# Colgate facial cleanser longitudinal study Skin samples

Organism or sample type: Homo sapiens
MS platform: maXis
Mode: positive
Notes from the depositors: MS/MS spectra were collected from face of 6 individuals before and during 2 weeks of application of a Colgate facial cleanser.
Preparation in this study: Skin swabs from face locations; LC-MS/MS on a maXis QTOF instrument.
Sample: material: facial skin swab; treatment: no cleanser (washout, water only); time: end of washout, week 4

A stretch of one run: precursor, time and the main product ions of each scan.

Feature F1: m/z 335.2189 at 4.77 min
168.071|69
176.083|85
177.086|75
190.097|88
205.128|93
221.098|60
259.126|77
286.290|61
289.166|75
295.126|248
317.223|60
319.209|70
333.211|127
335.216|999

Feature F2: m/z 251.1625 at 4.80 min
156.988|258
191.147|211
196.062|235
197.129|52
230.002|225
233.128|160
247.103|272
251.161|999

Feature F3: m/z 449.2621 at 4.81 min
121.036|101
122.040|46
151.082|71
173.096|60
215.184|53
287.099|46
331.225|57
332.189|46
335.114|55
353.239|46
431.252|200
432.248|75
447.250|70
449.263|999

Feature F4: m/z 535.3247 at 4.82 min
93.071|356
124.046|188
125.095|193
184.072|225
225.143|287
237.115|234
290.149|177
293.178|234
309.159|489
377.199|225
393.220|186
499.320|195
533.309|756
535.333|999

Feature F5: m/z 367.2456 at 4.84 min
95.085|52
99.077|58
109.024|53
185.123|64
193.152|51
195.101|84
229.140|102
263.200|57
268.121|85
283.849|59
365.133|89
365.196|60
365.227|148
367.243|999

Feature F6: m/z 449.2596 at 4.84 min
109.101|179
119.090|108
125.094|153
197.138|160
207.103|132
247.139|111
261.141|126
296.232|130
332.214|111
363.172|120
431.250|157
433.272|116
447.269|161
449.259|999

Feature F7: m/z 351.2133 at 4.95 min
105.072|106
128.068|115
147.115|124
148.124|143
162.106|108
175.147|101
183.993|108
241.195|130
252.157|165
261.039|141
263.158|117
348.988|181
349.200|192
351.211|999

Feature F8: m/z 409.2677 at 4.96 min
111.082|129
127.070|140
129.092|131
171.136|999
175.154|137
179.138|131
205.104|150
217.158|137
221.070|137
269.128|140
269.181|131
313.126|173
351.213|137
374.286|152

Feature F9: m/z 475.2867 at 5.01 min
91.051|515
121.096|383
169.035|509
172.113|461
173.133|419
175.111|778
183.101|724
191.104|957
263.082|377
382.115|395
429.069|443
431.033|491
473.260|861
475.293|999

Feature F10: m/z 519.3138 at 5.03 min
125.098|128
177.057|95
195.101|79
205.121|73
247.098|70
249.143|73
255.141|91
403.249|116
481.291|93
504.344|89
517.268|80
517.307|205
517.352|76
519.319|999

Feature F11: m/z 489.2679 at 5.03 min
105.067|58
109.063|61
165.131|68
171.138|62
173.122|61
191.069|61
195.097|59
259.143|61
431.271|73
470.353|60
487.261|141
487.291|100
487.369|58
489.265|999

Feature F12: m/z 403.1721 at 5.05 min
84.084|183
110.105|224
143.105|183
205.197|183
212.131|152
236.028|139
239.158|227
248.137|152
252.121|152
289.061|152
306.243|149
383.035|152
401.240|188
403.172|999

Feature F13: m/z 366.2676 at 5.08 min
143.111|376
151.109|388
156.079|452
167.068|490
171.129|382
191.144|363
253.112|439
261.116|407
283.104|369
322.975|528
327.098|414
348.243|999
349.255|376
350.270|433

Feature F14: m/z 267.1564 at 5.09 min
97.104|61
125.100|53
145.099|52
166.167|85
170.967|20
209.108|82
221.224|28
249.146|103
249.179|111
250.178|37
251.239|62
265.140|61
267.154|999

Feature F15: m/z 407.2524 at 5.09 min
112.048|106
155.113|106
241.196|84
252.205|91
271.175|89
277.168|95
290.137|98
291.111|92
293.063|121
367.192|113
389.241|276
395.176|87
405.227|143
407.252|999

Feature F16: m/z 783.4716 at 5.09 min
157.076|46
171.140|85
184.073|46
189.133|47
214.249|46
223.121|74
307.184|49
332.186|47
405.124|51
437.248|53
762.460|52
780.529|77
781.469|84
783.471|999

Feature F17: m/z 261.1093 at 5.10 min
95.082|905
99.046|999
107.084|890
161.132|484
165.872|297
192.107|687
209.189|843
220.060|749
243.150|921
245.016|780
245.172|375
259.152|936

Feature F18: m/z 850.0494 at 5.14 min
178.066|63
181.083|77
189.091|65
245.947|80
320.918|102
431.949|72
451.955|64
521.297|71
615.978|65
655.960|95
808.002|999
808.999|123
847.481|72
850.042|332

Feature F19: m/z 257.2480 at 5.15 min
94.078|174
111.112|108
117.091|111
143.105|115
173.149|34
177.160|130
179.146|134
187.141|115
201.019|94
221.142|36
233.011|132
257.247|999

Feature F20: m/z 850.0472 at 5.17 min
95.052|79
155.006|76
240.075|66
299.926|183
325.189|72
354.107|75
489.254|88
563.965|119
675.978|76
676.973|89
808.005|999
809.004|276
830.658|68
850.054|433

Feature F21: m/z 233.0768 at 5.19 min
132.059|948
167.135|610
169.121|999
173.134|813
225.065|881

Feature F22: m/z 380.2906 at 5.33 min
99.048|175
110.068|149
121.044|154
156.074|221
157.077|170
175.152|152
204.063|149
210.046|190
222.160|154
253.187|157
265.140|154
283.173|167
340.089|229
380.294|999

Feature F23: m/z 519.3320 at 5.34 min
131.086|109
165.097|97
167.143|134
173.135|112
219.099|135
227.157|97
262.223|97
287.162|99
315.205|106
319.190|180
335.220|132
355.033|135
517.318|520
519.325|999

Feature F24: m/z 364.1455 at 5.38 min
104.072|167
108.076|134
149.094|93
167.077|137
190.954|145
209.115|95
225.126|159
307.210|106
309.299|104
319.181|101
341.131|178
342.128|93
347.237|110
362.326|999

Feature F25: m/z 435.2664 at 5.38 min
101.058|261
195.144|216
233.112|303
233.157|205
289.139|285
309.278|237
341.169|258
357.265|247
391.142|265
417.276|794
430.131|320
433.221|480
433.247|334
435.273|999

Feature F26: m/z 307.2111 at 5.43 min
109.101|233
133.062|226
153.006|213
171.019|196
195.004|236
204.969|223
216.133|203
223.116|446
227.106|193
233.110|210
238.998|200
239.116|283
283.026|579
307.210|999

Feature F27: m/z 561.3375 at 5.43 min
89.059|361
143.111|223
174.143|220
183.106|317
195.122|238
225.007|285
239.143|306
334.098|285
337.100|705
345.208|288
425.225|259
559.275|347
559.330|402
561.338|999

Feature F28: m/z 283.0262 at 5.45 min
172.083|158
205.191|89
211.997|107
213.019|98
215.023|134
239.000|100
240.001|149
240.099|96
247.140|140
265.171|107
266.019|145
267.165|87
270.175|152
283.024|999

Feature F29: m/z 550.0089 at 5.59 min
99.042|247
101.058|254
115.961|384
133.971|354
175.998|264
190.093|316
202.969|299
225.170|251
236.084|227
263.129|240
321.929|278
337.113|484
547.352|999
548.354|735

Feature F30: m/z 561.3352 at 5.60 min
149.045|157
181.127|183
205.197|142
245.140|177
248.140|196
265.109|206
289.125|225
331.181|163
345.220|150
382.181|152
459.273|165
559.308|327
559.358|148
561.336|999

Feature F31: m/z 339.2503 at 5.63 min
97.103|108
111.079|111
111.116|68
121.066|89
165.094|99
246.110|90
247.166|89
247.206|73
261.144|155
267.130|78
323.188|74
326.679|94
337.107|999
339.254|824

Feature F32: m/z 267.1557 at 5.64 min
98.059|495
112.975|512
123.070|401
148.973|546
203.965|444
215.073|632
227.069|487
227.090|521
231.140|401
233.041|393
249.146|512
249.192|589
251.200|999
263.977|512

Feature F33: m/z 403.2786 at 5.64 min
97.061|117
149.059|71
149.096|140
163.118|80
176.027|80
195.094|70
249.104|92
307.240|101
321.168|78
343.130|75
357.203|78
385.273|80
401.264|96
403.283|999

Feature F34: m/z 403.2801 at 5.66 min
117.084|62
118.037|58
123.040|53
129.095|62
147.061|61
163.075|54
207.075|90
245.053|54
265.252|53
310.260|58
378.195|54
385.262|91
385.310|58
403.280|999

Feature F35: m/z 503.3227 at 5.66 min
76.042|21
101.063|18
189.162|28
191.147|42
207.143|19
258.196|17
267.181|17
281.995|16
311.114|20
345.203|22
348.792|18
485.331|27
501.319|67
503.321|999

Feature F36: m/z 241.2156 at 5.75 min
97.104|941
99.046|999
136.122|159
153.131|680
168.147|796
169.096|898
171.142|970
205.184|811
222.122|782
223.210|608

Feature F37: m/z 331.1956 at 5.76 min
90.055|574
149.059|999
163.081|285
164.076|231
187.130|224
219.072|289
237.219|320
253.217|347
272.228|476
313.212|292
314.205|224
329.187|401
329.271|768
329.310|262

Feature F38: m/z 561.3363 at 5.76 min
99.040|343
100.047|471
149.096|364
177.115|450
249.146|652
268.051|356
291.198|690
294.202|596
295.209|377
401.228|360
403.212|343
405.241|356
559.334|999
559.379|733

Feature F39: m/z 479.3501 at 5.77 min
165.092|129
177.163|129
179.111|151
241.029|209
254.252|129
264.139|136
284.188|120
296.293|999
297.297|186
301.166|125
358.241|124
459.288|265
477.290|576
479.344|703

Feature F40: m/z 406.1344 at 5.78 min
163.116|190
164.119|221
168.114|173
203.041|206
245.155|187
259.131|218
303.157|999
314.136|214
321.183|214
383.129|316
384.124|173
401.131|235
402.126|173
404.246|221

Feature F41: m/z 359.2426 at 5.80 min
99.047|226
125.096|525
135.079|166
175.112|164
189.112|334
191.113|146
201.129|152
217.140|999
243.095|158
251.236|180
261.151|140
339.260|144
357.256|564
359.245|443

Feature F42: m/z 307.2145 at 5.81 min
93.072|161
149.134|147
153.007|116
171.018|167
173.001|122
193.122|999
211.203|118
221.114|167
224.129|120
263.083|126
276.974|118
289.253|161
291.195|277
307.216|304

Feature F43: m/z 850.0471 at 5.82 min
163.104|53
163.148|51
252.158|57
264.122|54
319.168|75
586.228|53
675.989|104
807.993|999
808.975|78
809.017|97
847.471|54
847.512|176
848.473|59
850.039|398

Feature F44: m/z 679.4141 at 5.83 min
143.106|121
231.180|98
372.196|115
429.198|99
467.323|101
468.243|112
475.266|99
477.298|150
491.334|171
508.317|99
660.353|124
676.400|175
677.387|393
679.423|999

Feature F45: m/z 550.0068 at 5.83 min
115.959|225
133.967|222
141.095|266
179.057|219
193.127|304
295.129|263
298.158|336
321.933|238
337.108|526
347.224|292
547.315|336
547.359|999
548.349|276
548.377|266

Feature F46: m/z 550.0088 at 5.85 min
115.958|480
127.069|373
151.988|747
173.137|335
174.096|422
245.199|441
273.147|378
429.290|369
496.396|344
526.994|344
547.318|344
547.360|999
548.334|407
548.368|543

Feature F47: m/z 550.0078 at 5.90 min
140.086|217
189.092|185
211.003|180
216.122|192
224.089|210
229.919|285
233.075|177
319.936|197
321.928|245
347.220|180
381.972|192
531.349|225
547.360|999
548.355|200

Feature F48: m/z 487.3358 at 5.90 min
199.098|340
207.140|306
265.125|253
293.210|276
293.227|270
295.231|256
329.199|283
451.313|293
453.326|333
471.318|316
485.250|366
485.287|356
485.327|633
487.339|999

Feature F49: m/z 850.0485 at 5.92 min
175.985|68
236.963|89
245.952|83
246.925|51
411.950|63
451.961|57
563.975|56
655.977|90
675.996|74
808.004|999
809.002|119
810.022|55
847.467|69
850.054|267

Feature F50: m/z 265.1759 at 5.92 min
91.891|481
111.114|927
113.059|566
145.098|674
211.168|481
223.104|566
225.031|457
231.124|578
247.124|662
247.201|638
249.147|999
249.215|566
260.063|602
263.196|698

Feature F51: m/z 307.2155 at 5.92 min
91.057|130
95.082|246
105.041|118
137.063|175
171.014|205
173.009|194
230.114|109
233.153|113
241.190|146
259.193|106
289.273|163
291.201|99
305.213|482
307.216|999

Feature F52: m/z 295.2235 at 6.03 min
95.047|211
149.130|155
166.942|218
173.132|214
188.995|168
189.130|178
195.140|132
196.103|191
249.142|119
258.123|119
261.229|122
277.211|313
293.210|323
295.222|999

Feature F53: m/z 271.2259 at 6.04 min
111.007|124
113.096|147
132.087|130
133.093|110
134.103|91
138.101|110
175.808|91
217.193|72
225.224|110
230.243|68
243.135|87
248.972|66
254.208|70
271.230|999

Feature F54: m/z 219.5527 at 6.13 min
105.033|999
106.037|125
150.982|86
151.984|30
161.094|32
164.982|83
166.997|39
179.004|31
187.999|68
196.994|31
204.964|38
209.026|58
210.025|60
212.984|79

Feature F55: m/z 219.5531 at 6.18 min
105.034|999
106.037|29
108.972|28
121.947|35
150.985|51
154.971|29
163.074|64
168.139|30
169.003|32
176.966|32
209.026|152
212.982|58
214.990|31
215.020|35

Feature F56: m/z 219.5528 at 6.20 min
105.032|999
150.981|32
160.988|37
163.075|50
164.986|33
168.990|50
191.013|39
200.988|49
201.995|32
204.983|30
209.027|77
210.022|32
212.987|116
215.025|63

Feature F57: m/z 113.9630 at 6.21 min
113.070|105
113.962|999
114.095|137

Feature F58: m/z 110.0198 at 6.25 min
81.939|705
87.007|333
88.012|989
99.011|999

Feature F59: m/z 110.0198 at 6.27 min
89.509|184
98.512|999

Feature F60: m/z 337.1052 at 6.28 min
131.051|147
145.103|78
153.037|70
165.164|74
171.144|89
192.961|114
229.059|72
253.052|74
255.103|72
273.042|93
291.195|73
335.130|442
335.194|130
337.108|999

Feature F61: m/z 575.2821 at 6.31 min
89.058|23
175.118|31
177.114|35
267.106|35
270.188|26
301.139|30
349.196|26
412.317|27
455.332|115
456.329|30
495.333|33
495.385|196
496.386|66
575.283|999

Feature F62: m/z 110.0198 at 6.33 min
99.006|999

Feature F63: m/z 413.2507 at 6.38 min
104.070|37
107.085|36
121.063|48
123.118|39
151.146|37
165.123|36
179.149|43
196.146|40
251.237|46
252.198|39
271.107|39
353.264|38
411.089|77
413.253|999

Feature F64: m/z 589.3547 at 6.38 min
109.106|45
166.091|39
177.109|58
225.148|38
267.162|72
295.193|44
319.224|60
373.203|63
385.176|43
446.286|39
531.349|90
587.355|92
587.389|102
589.356|999

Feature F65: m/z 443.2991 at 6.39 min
99.042|61
109.100|39
143.066|34
176.143|39
181.086|43
205.121|33
221.155|33
261.147|33
295.099|42
331.190|32
413.163|55
417.257|33
441.301|44
443.298|999

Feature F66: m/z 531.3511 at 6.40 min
155.110|123
189.161|111
209.114|127
237.119|125
239.101|129
255.133|113
263.215|111
330.212|111
347.223|115
427.718|155
429.298|148
447.280|184
529.350|789
531.359|999

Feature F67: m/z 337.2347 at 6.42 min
109.064|84
151.100|64
155.112|68
171.104|74
179.099|76
190.104|83
291.198|326
303.238|65
313.073|68
314.146|69
331.137|63
335.160|71
335.263|91
337.233|999

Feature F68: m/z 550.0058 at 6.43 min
97.068|467
115.957|576
133.089|379
157.107|391
188.104|407
263.064|326
267.154|338
342.916|350
431.948|342
489.415|334
525.370|326
526.983|399
547.365|999
548.346|592

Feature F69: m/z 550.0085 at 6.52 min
115.958|991
151.979|529
195.089|350
243.149|366
249.002|433
289.155|341
293.117|458
301.135|379
320.917|420
323.091|366
412.279|341
433.946|383
526.991|999
547.356|429

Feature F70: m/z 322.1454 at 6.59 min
189.036|23
193.068|31
215.037|57
227.055|22
277.218|46
279.104|83
281.120|46
297.109|36
299.130|999
300.134|115
301.129|23
305.244|62
306.253|28
322.148|73

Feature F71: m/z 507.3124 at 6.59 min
207.083|31
215.037|64
279.103|75
280.109|25
281.120|198
282.123|30
297.131|96
298.133|25
299.130|999
300.133|136
301.132|35
505.318|57
505.355|45
507.315|632

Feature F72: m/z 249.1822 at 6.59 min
125.086|86
129.993|130
131.977|120
133.970|183
152.942|107
185.044|25
187.016|106
187.998|58
191.177|113
193.080|113
210.021|169
242.861|63
243.971|76
249.182|999

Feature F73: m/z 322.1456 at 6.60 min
121.102|90
151.018|78
167.019|34
191.049|39
193.067|34
194.069|33
215.036|36
231.083|60
281.119|54
298.129|36
299.130|999
300.132|150
305.241|72
322.147|39

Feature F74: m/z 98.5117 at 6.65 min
87.003|999
90.946|249

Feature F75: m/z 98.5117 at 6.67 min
77.999|292
85.940|193
87.003|999
88.950|222
96.010|810

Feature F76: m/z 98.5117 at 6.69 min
78.002|199
82.998|235
87.003|999
90.954|188

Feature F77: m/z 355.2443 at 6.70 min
177.009|36
177.120|23
180.020|23
189.168|23
194.197|23
217.138|24
237.149|28
308.035|22
310.867|23
311.980|24
324.326|34
325.334|35
331.206|25
355.247|999

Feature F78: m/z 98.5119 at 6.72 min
82.998|226
87.004|999
88.951|134
90.948|588
96.008|145

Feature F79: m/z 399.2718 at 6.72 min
141.089|42
147.058|38
185.995|35
193.159|34
231.179|33
242.156|31
287.252|41
296.299|35
298.248|31
312.283|43
353.228|46
379.292|35
397.409|41
399.269|999

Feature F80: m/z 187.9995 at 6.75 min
108.957|102
113.960|124
118.965|146
131.975|127
132.925|32
147.150|41
164.984|882
182.998|139
187.998|999

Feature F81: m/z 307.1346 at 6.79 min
139.110|38
140.963|34
163.015|35
171.013|37
174.012|36
179.016|35
227.040|38
234.094|46
247.108|32
275.201|61
305.122|46
305.223|41
305.247|79
307.135|999

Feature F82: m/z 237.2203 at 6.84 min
107.084|222
121.093|215
123.120|258
137.139|190
151.146|215
154.066|258
171.138|215
187.147|208
199.031|175
213.028|290
215.041|999
227.058|190
229.048|222
233.047|297

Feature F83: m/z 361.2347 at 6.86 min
95.085|25
97.065|30
118.066|25
123.121|23
169.127|30
178.081|31
215.068|28
221.075|26
282.251|25
297.194|23
319.143|28
359.239|91
359.300|51
361.235|999

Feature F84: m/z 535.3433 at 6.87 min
165.034|53
241.066|43
293.120|89
294.120|65
295.136|394
296.137|70
311.148|127
312.156|46
313.144|999
314.152|136
532.382|61
533.346|124
533.378|108
535.345|739

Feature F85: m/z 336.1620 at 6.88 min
123.116|65
165.036|82
209.022|73
211.047|69
215.037|95
241.066|72
291.116|71
295.138|93
311.143|131
313.146|999
314.151|211
315.146|92
334.246|125
336.160|74

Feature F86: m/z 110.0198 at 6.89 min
77.997|397
87.007|479
96.006|924
99.015|999

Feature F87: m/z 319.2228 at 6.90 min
89.057|205
121.104|257
174.107|187
225.219|999
226.224|371
228.233|154
237.195|217
263.167|166
299.260|688
299.829|160
300.246|181
302.212|217
317.200|284
319.220|779

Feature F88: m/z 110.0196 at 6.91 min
84.045|346
87.003|606
90.012|433
96.013|566
97.938|493
98.942|107
99.010|999
99.949|493
100.015|120
100.947|466

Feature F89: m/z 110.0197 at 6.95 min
81.938|177
87.005|999
90.008|384
90.953|282
93.043|257
99.015|725

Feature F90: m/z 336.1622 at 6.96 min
119.087|89
121.063|85
197.021|82
208.148|97
213.158|85
217.066|82
229.060|100
264.241|81
291.193|90
293.127|86
313.144|999
314.130|124
319.277|86
336.165|137

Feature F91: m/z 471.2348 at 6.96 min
163.151|40
203.017|48
209.077|47
223.203|56
227.201|58
245.146|63
263.189|40
283.228|53
361.192|42
429.297|40
453.327|51
455.330|42
469.344|60
471.237|999
